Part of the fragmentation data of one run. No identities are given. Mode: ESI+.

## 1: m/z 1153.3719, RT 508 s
660.1677  48
668.4186  41
670.6241  35
711.2515  29
831.3063  25
873.1312  40
992.5842  70
1013.7515  27
1034.8834  74
1055.2996  100
1067.4225  24
1077.4153  38
1136.5664  62
1137.3341  91

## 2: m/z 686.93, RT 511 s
353.1697  53
434.1554  94
507.0795  21
515.0510  31
523.3409  17
525.1187  56
597.0903  27
605.2009  44
642.3669  31
651.3348  23
657.1058  27
668.3319  100
669.3443  62
677.5476  16

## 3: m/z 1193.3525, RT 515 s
867.0875  9
868.1604  19
869.1875  13
1012.3134  14
1013.3015  9
1029.3604  10
1030.2292  36
1031.1990  33
1072.2457  7
1131.3114  12
1132.2139  100
1133.2728  73
1174.3682  13
1175.2698  9

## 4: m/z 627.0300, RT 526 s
464.3743  17
514.3146  14
539.3277  38
569.3809  21
582.2149  24
583.2927  19
590.6718  26
591.3140  85
592.2736  14
594.1723  24
608.2130  100
609.1779  45
610.1539  16
617.1345  24

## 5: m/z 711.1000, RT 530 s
548.2998  13
551.3301  26
552.2609  17
595.3764  28
622.5986  11
650.4603  16
653.4465  19
666.3020  24
667.3940  19
678.4868  39
679.3864  46
692.2264  100
693.1646  45
701.5653  15

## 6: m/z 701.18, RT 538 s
419.1982  14
550.9763  13
554.4036  13
569.4205  22
595.2917  12
611.3507  14
638.5714  13
641.2197  17
656.3301  19
657.4531  29
665.4531  18
669.3882  15
682.2531  100
683.3066  78

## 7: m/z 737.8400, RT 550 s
551.2814  22
608.2477  13
616.9757  12
649.2916  16
675.3038  10
677.3253  21
679.4282  10
693.2640  28
701.2319  12
705.4175  19
707.1764  10
719.3801  100
720.4192  14
728.0828  11

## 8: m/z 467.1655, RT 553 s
245.0425  12
303.1059  13
305.1025  48
347.0610  16
407.0970  23
409.4626  11
423.1464  24
435.2253  50
436.1816  14
449.1985  100
450.1888  57
451.1348  14
458.4929  58
459.4037  13

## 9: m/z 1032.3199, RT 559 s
527.1386  98
707.1232  18
851.2792  13
867.2245  9
868.2366  12
869.1497  49
870.1558  11
911.1824  8
942.1107  9
970.1187  8
971.1553  100
972.1853  26
1013.1975  30
1014.2963  19

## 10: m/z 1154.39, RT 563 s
641.8124  32
686.4739  33
811.2170  25
911.7120  100
953.4171  28
991.1823  33
992.1838  59
1047.5808  54
1072.9888  49
1073.8578  50
1089.0865  25
1109.2401  63
1135.4977  41
1136.4515  86

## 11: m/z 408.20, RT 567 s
129.0250  19
279.1550  19
348.1075  24
349.1486  67
350.1096  42
363.1574  19
364.0453  33
372.1031  37
375.1705  22
376.2635  20
389.3939  55
390.1344  100
391.1223  29
399.2395  37

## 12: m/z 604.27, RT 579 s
375.1921  39
415.3739  16
419.2613  30
459.1907  28
515.1833  30
557.2567  17
559.3240  53
561.4260  20
567.1917  20
585.2496  65
586.3180  100
587.2432  39
594.4809  33
595.7108  17

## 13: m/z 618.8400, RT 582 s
374.8541  16
419.1550  43
503.2879  13
554.9039  12
572.9150  15
574.4059  16
575.3499  24
583.1576  18
587.8914  17
591.4338  12
600.2082  82
601.1545  100
602.2642  26
609.0198  12

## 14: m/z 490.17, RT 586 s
262.1533  10
343.2314  10
375.2140  10
376.3158  10
401.0017  11
401.9907  13
446.1344  16
454.1429  11
455.3091  9
467.8342  9
471.4437  13
472.2261  100
473.0330  43
481.3346  30

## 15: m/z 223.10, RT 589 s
133.9542  52
166.0578  32
167.0732  8
175.0248  7
176.9816  100
179.0071  10
181.0483  13
191.0743  12
193.1471  6
195.0054  22
204.9765  54
205.9586  9
207.0538  29
213.8945  28

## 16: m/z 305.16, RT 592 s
159.0473  10
175.0232  19
192.9851  8
205.0726  9
245.0390  22
248.9632  49
256.2156  25
259.0680  14
261.0366  20
272.9068  10
286.1923  32
287.1039  100
288.1994  17
296.3004  28

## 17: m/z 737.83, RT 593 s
463.3264  12
519.2150  18
551.3887  35
617.1200  16
635.2121  11
649.1736  21
675.4272  12
677.1034  23
693.2144  23
694.3399  15
705.4305  37
719.2883  100
720.2119  25
727.8794  16

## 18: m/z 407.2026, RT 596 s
213.0618  15
348.0889  19
349.1873  33
350.1701  23
363.1218  15
364.1694  18
372.1314  25
375.2267  14
376.2149  18
386.0436  15
389.3463  31
390.1295  100
391.1936  23
399.2745  41

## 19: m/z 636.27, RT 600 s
419.3209  15
437.2317  10
463.2353  100
464.3114  16
505.8941  25
507.2705  17
547.2393  14
591.2942  29
592.2585  11
599.2069  9
603.2974  16
617.2599  65
618.2465  24
626.4681  17

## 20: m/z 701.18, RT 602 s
419.3640  14
525.3955  15
553.1506  15
569.2931  28
585.2300  14
586.5888  15
595.3020  15
640.8580  44
656.3453  25
657.2866  42
664.3453  14
665.3254  18
682.3141  100
683.3564  77

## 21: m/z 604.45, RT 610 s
353.0683  100
375.2280  30
419.2332  31
433.2488  25
457.3041  22
515.1165  40
524.1543  34
559.2322  41
561.3444  41
575.2870  26
585.3288  64
586.2653  93
587.2168  90
595.5315  24

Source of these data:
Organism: Aspergillus flavus + Ralstonia solanacearum
MS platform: LTQ FT
Preparation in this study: Cultures grown alone or side-by-side on agar medium; extracted with butanol or ACN:H2O (one with DMF:H2O:TFA); LTQ FT mass spectrometry.
Extract: acetonitrile:water
Treatment: co-culture side-by-side
Strain: K60-1
Project: Peanut Pathogen Interactions
